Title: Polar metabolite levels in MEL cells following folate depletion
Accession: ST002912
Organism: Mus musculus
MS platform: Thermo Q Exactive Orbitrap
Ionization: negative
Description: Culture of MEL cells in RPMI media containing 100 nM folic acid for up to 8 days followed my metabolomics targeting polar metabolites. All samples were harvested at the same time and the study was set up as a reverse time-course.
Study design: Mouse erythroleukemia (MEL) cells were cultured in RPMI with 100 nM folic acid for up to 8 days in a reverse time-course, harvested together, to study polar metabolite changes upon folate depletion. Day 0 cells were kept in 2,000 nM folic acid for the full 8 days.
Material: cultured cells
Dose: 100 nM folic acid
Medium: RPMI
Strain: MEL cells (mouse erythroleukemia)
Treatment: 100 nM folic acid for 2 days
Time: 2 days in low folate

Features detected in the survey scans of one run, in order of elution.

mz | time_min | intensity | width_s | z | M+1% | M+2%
411.043 | 4.66 | 9.9e4 | 22 | - | - | -
250.979 | 4.66 | 7.7e4 | 30 | - | - | -
222.034 | 4.66 | 7.2e4 | 29 | - | - | -
501.182 | 4.66 | 6.6e4 | 23 | - | - | -
477.054 | 4.66 | 5.2e4 | 16 | - | - | -
213.114 | 4.66 | 4.0e4 | 7 | - | - | -
486.133 | 4.66 | 3.6e4 | 30 | - | - | -
198.151 | 4.66 | 3.5e4 | 12 | - | - | -
279.125 | 4.66 | 3.4e4 | 35 | - | - | -
167.072 | 4.66 | 3.2e4 | 44 | - | - | -
152.981 | 4.68 | 9.7e4 | 27 | - | - | -
298.157 | 4.68 | 8.5e4 | 206 | - | - | -
213.125 | 4.68 | 8.0e4 | 38 | - | - | -
301.142 | 4.68 | 6.5e4 | 25 | - | - | -
515.197 | 4.68 | 5.4e4 | 25 | - | - | -
77.970 | 4.68 | 5.0e4 | 163 | - | - | -
397.228 | 4.68 | 4.7e4 | 177 | - | - | -
281.177 | 4.68 | 4.5e4 | 16 | - | - | -
227.166 | 4.68 | 3.6e4 | 77 | - | - | -
101.989 | 4.68 | 3.5e4 | 12 | - | - | -
112.052 | 4.68 | 3.3e4 | 12 | - | - | -
133.051 | 4.68 | 3.2e4 | 19 | - | - | -
395.391 | 4.68 | 3.1e4 | 29 | - | - | -
287.042 | 4.70 | 2.3e5 | 26 | - | - | -
288.930 | 4.70 | 1.4e5 | 25 | - | - | -
243.013 | 4.70 | 1.3e5 | 32 | - | - | -
191.009 | 4.70 | 4.1e4 | 23 | - | - | -
173.027 | 4.70 | 4.1e4 | 25 | - | - | -
71.014 | 4.73 | 5.0e5 | 30 | 1 | 4 | -
149.046 | 4.73 | 2.2e5 | 32 | - | - | -
210.987 | 4.73 | 1.9e5 | 22 | - | - | -
380.020 | 4.73 | 1.8e5 | 17 | 1 | 30 | -
182.992 | 4.73 | 1.1e5 | 35 | - | - | -
300.988 | 4.73 | 1.0e5 | 16 | - | - | -
243.052 | 4.73 | 6.4e4 | 22 | - | - | -
256.060 | 4.73 | 3.2e4 | 38 | - | - | -
190.008 | 4.75 | 1.7e5 | 23 | - | - | -
113.036 | 4.75 | 8.6e4 | 62 | - | - | -
116.074 | 4.75 | 4.7e4 | 20 | - | - | -
119.024 | 4.75 | 4.2e4 | 19 | - | - | -
212.166 | 4.75 | 4.1e4 | 13 | - | - | -
180.077 | 4.75 | 3.6e4 | 14 | - | - | -
110.976 | 4.78 | 3.1e5 | 20 | - | - | -
257.968 | 4.78 | 1.2e5 | 183 | - | - | -
395.048 | 4.78 | 7.2e4 | 29 | - | - | -
764.526 | 4.78 | 3.5e4 | 32 | - | - | -
355.236 | 4.78 | 3.4e4 | 9 | - | - | -
254.698 | 4.78 | 3.1e4 | 13 | - | - | -
266.953 | 4.78 | 3.1e4 | 12 | - | - | -
281.100 | 4.80 | 1.3e5 | 45 | - | - | -
381.033 | 4.80 | 1.1e5 | 27 | - | - | -
178.994 | 4.80 | 4.5e4 | 22 | - | - | -
95.006 | 4.80 | 3.5e4 | 29 | - | - | -
288.045 | 4.80 | 3.2e4 | 12 | - | - | -
168.955 | 4.80 | 3.0e4 | 10 | - | - | -
235.135 | 4.80 | 3.0e4 | 17 | - | - | -
125.901 | 4.82 | 1.2e5 | 13 | - | - | -
182.932 | 4.82 | 8.8e4 | 65 | - | - | -
314.031 | 4.82 | 7.3e4 | 199 | - | - | -
186.041 | 4.82 | 4.2e4 | 22 | - | - | -
136.052 | 4.82 | 4.0e4 | 7 | - | - | -
167.108 | 4.82 | 3.8e4 | 99 | - | - | -
306.078 | 4.82 | 3.8e4 | 67 | - | - | -
213.078 | 4.85 | 4.3e4 | 45 | - | - | -
231.099 | 4.85 | 3.4e4 | 48 | - | - | -
232.925 | 4.87 | 4.5e5 | 10 | - | - | -
147.046 | 4.87 | 1.9e5 | 17 | - | - | -
310.903 | 4.87 | 1.5e5 | 7 | - | - | -
370.871 | 4.87 | 1.3e5 | 7 | - | - | -
154.948 | 4.87 | 1.1e5 | 12 | - | - | -
219.015 | 4.87 | 8.3e4 | 53 | - | - | -
292.892 | 4.87 | 8.1e4 | 7 | - | - | -
129.025 | 4.87 | 5.8e4 | 12 | - | - | -
173.046 | 4.87 | 3.6e4 | 39 | - | - | -
180.042 | 4.87 | 3.1e4 | 16 | - | - | -
97.041 | 4.87 | 3.1e4 | 43 | - | - | -
156.076 | 4.90 | 1.6e5 | 16 | - | - | -
344.148 | 4.90 | 1.3e5 | 59 | - | - | -
151.052 | 4.90 | 5.5e4 | 25 | - | - | -
165.070 | 4.90 | 4.0e4 | 14 | - | - | -
199.062 | 4.90 | 3.4e4 | 38 | - | - | -
96.978 | 4.92 | 4.8e5 | 62 | - | - | -
190.073 | 4.92 | 1.4e5 | 46 | - | - | -
194.940 | 4.92 | 1.3e5 | 12 | - | - | -
133.015 | 4.92 | 8.9e4 | 27 | - | - | -
204.065 | 4.92 | 6.6e4 | 17 | - | - | -
176.104 | 4.92 | 6.3e4 | 19 | - | - | -
277.018 | 4.92 | 4.6e4 | 9 | - | - | -
187.062 | 4.92 | 4.1e4 | 12 | - | - | -
127.004 | 4.92 | 3.9e4 | 29 | - | - | -
486.133 | 4.92 | 3.3e4 | 12 | - | - | -
190.019 | 4.94 | 9.5e4 | 38 | - | - | -
187.073 | 4.94 | 8.6e4 | 52 | - | - | -
174.092 | 4.94 | 7.9e4 | 13 | - | - | -
214.092 | 4.94 | 7.2e4 | 20 | - | - | -
148.062 | 4.94 | 6.8e4 | 14 | - | - | -
164.065 | 4.94 | 6.7e4 | 17 | - | - | -
209.990 | 4.94 | 5.4e4 | 83 | - | - | -
245.078 | 4.94 | 5.2e4 | 46 | - | - | -
172.093 | 4.94 | 3.5e4 | 17 | - | - | -
460.332 | 4.94 | 3.0e4 | 17 | - | - | -
129.015 | 4.97 | 5.2e4 | 16 | - | - | -
167.071 | 4.97 | 4.5e4 | 10 | - | - | -
307.196 | 4.97 | 3.8e4 | 69 | - | - | -
99.045 | 4.97 | 3.6e4 | 23 | - | - | -
111.045 | 4.97 | 3.6e4 | 10 | - | - | -
267.122 | 4.97 | 3.2e4 | 7 | - | - | -
243.063 | 4.97 | 3.0e4 | 13 | - | - | -
383.048 | 4.97 | 3.0e4 | 26 | - | - | -
281.152 | 4.99 | 6.7e4 | 14 | - | - | -
82.041 | 4.99 | 3.7e4 | 27 | - | - | -
96.009 | 4.99 | 3.2e4 | 38 | - | - | -
288.121 | 5.02 | 7.7e4 | 26 | - | - | -
252.111 | 5.02 | 6.1e4 | 25 | - | - | -
131.055 | 5.02 | 4.6e4 | 32 | - | - | -
381.375 | 5.04 | 3.3e4 | 30 | - | - | -
296.991 | 5.04 | 3.1e4 | 16 | - | - | -
794.555 | 5.04 | 3.0e4 | 10 | - | - | -
148.008 | 5.06 | 2.0e5 | 38 | - | - | -
125.900 | 5.06 | 1.1e5 | 35 | - | - | -
173.119 | 5.11 | 4.2e4 | 54 | - | - | -
106.041 | 5.16 | 4.6e5 | 6 | - | - | -
145.052 | 5.16 | 2.6e5 | 6 | - | - | -
148.052 | 5.16 | 2.4e5 | 9 | - | - | -
121.052 | 5.16 | 2.2e5 | 12 | - | - | -
163.063 | 5.16 | 2.1e5 | 6 | - | - | -
159.068 | 5.16 | 1.8e5 | 6 | - | - | -
133.052 | 5.16 | 1.5e5 | 4 | - | - | -
175.063 | 5.16 | 1.3e5 | 7 | - | - | -
136.052 | 5.16 | 1.0e5 | 10 | - | - | -
186.079 | 5.16 | 9.9e4 | 13 | - | - | -
198.079 | 5.16 | 9.9e4 | 9 | - | - | -
216.089 | 5.16 | 9.4e4 | 12 | - | - | -
124.052 | 5.16 | 6.1e4 | 9 | - | - | -
187.063 | 5.16 | 6.0e4 | 6 | - | - | -
105.046 | 5.16 | 5.2e4 | 9 | - | - | -
201.078 | 5.16 | 5.1e4 | 7 | - | - | -
225.089 | 5.16 | 4.8e4 | 16 | - | - | -
215.093 | 5.16 | 4.5e4 | 19 | - | - | -
86.025 | 5.16 | 4.3e4 | 182 | - | - | -
95.012 | 5.16 | 3.6e4 | 30 | - | - | -
192.104 | 5.16 | 3.5e4 | 13 | - | - | -
135.067 | 5.16 | 3.3e4 | 7 | - | - | -
248.081 | 5.19 | 4.8e4 | 77 | - | - | -
289.993 | 5.19 | 3.9e4 | 20 | - | - | -
181.051 | 5.21 | 4.0e5 | 35 | - | - | -
164.036 | 5.21 | 3.6e4 | 25 | - | - | -
232.925 | 5.23 | 5.4e5 | 6 | - | - | -
82.954 | 5.23 | 3.3e5 | 28 | - | - | -
310.903 | 5.23 | 1.9e5 | 6 | - | - | -
194.940 | 5.23 | 1.2e5 | 7 | - | - | -
154.948 | 5.23 | 1.2e5 | 9 | - | - | -
167.035 | 5.23 | 1.1e5 | 30 | - | - | -
848.604 | 5.23 | 3.8e4 | 22 | - | - | -
195.906 | 5.23 | 3.6e4 | 32 | - | - | -
213.114 | 5.23 | 3.0e4 | 13 | - | - | -
372.972 | 5.26 | 1.7e5 | 85 | - | - | -
328.046 | 5.26 | 1.1e5 | 48 | - | - | -
272.966 | 5.26 | 4.6e4 | 19 | - | - | -
207.140 | 5.26 | 3.8e4 | 19 | - | - | -
145.087 | 5.26 | 3.8e4 | 22 | - | - | -
295.183 | 5.26 | 3.5e4 | 25 | - | - | -
222.916 | 5.26 | 3.3e4 | 45 | - | - | -
299.150 | 5.26 | 2.9e4 | 23 | - | - | -
226.084 | 5.28 | 2.4e5 | 19 | 1 | 12 | -
256.971 | 5.28 | 2.0e5 | 22 | - | - | -
172.143 | 5.28 | 3.8e4 | 46 | - | - | -
804.582 | 5.28 | 3.8e4 | 25 | - | - | -
94.950 | 5.28 | 3.4e4 | 22 | - | - | -
198.955 | 5.31 | 1.4e5 | 208 | - | - | -
91.040 | 5.31 | 1.1e5 | 19 | - | - | -
140.049 | 5.31 | 9.7e4 | 19 | - | - | -
258.968 | 5.31 | 7.6e4 | 22 | - | - | -
145.034 | 5.31 | 3.9e4 | 40 | - | - | -
95.006 | 5.31 | 3.6e4 | 36 | - | - | -
129.023 | 5.33 | 1.3e5 | 9 | - | - | -
84.951 | 5.33 | 1.3e5 | 28 | - | - | -
252.995 | 5.33 | 3.7e4 | 19 | - | - | -
113.061 | 5.33 | 3.5e4 | 23 | - | - | -
101.036 | 5.33 | 3.0e4 | 19 | - | - | -
76.970 | 5.35 | 6.0e5 | 45 | - | - | -
129.031 | 5.35 | 3.9e4 | 29 | - | - | -
121.052 | 5.38 | 1.7e5 | 6 | - | - | -
136.052 | 5.38 | 8.6e4 | 6 | - | - | -
110.036 | 5.38 | 5.9e4 | 23 | - | - | -
120.973 | 5.38 | 5.1e4 | 51 | - | - | -
146.966 | 5.38 | 3.9e4 | 19 | - | - | -
101.989 | 5.38 | 3.8e4 | 13 | - | - | -
199.062 | 5.38 | 3.4e4 | 16 | - | - | -
279.124 | 5.40 | 3.6e4 | 19 | - | - | -
98.967 | 5.43 | 7.0e4 | 235 | - | - | -
112.041 | 5.43 | 6.3e4 | 106 | - | - | -
220.147 | 5.43 | 5.0e4 | 25 | - | - | -
196.011 | 5.43 | 4.8e4 | 24 | - | - | -
251.016 | 5.43 | 4.1e4 | 10 | - | - | -
114.937 | 5.45 | 3.0e5 | 17 | - | - | -
130.080 | 5.45 | 8.1e4 | 23 | - | - | -
283.165 | 5.45 | 5.6e4 | 19 | - | - | -
297.172 | 5.45 | 4.2e4 | 16 | - | - | -
297.048 | 5.45 | 4.1e4 | 196 | - | - | -
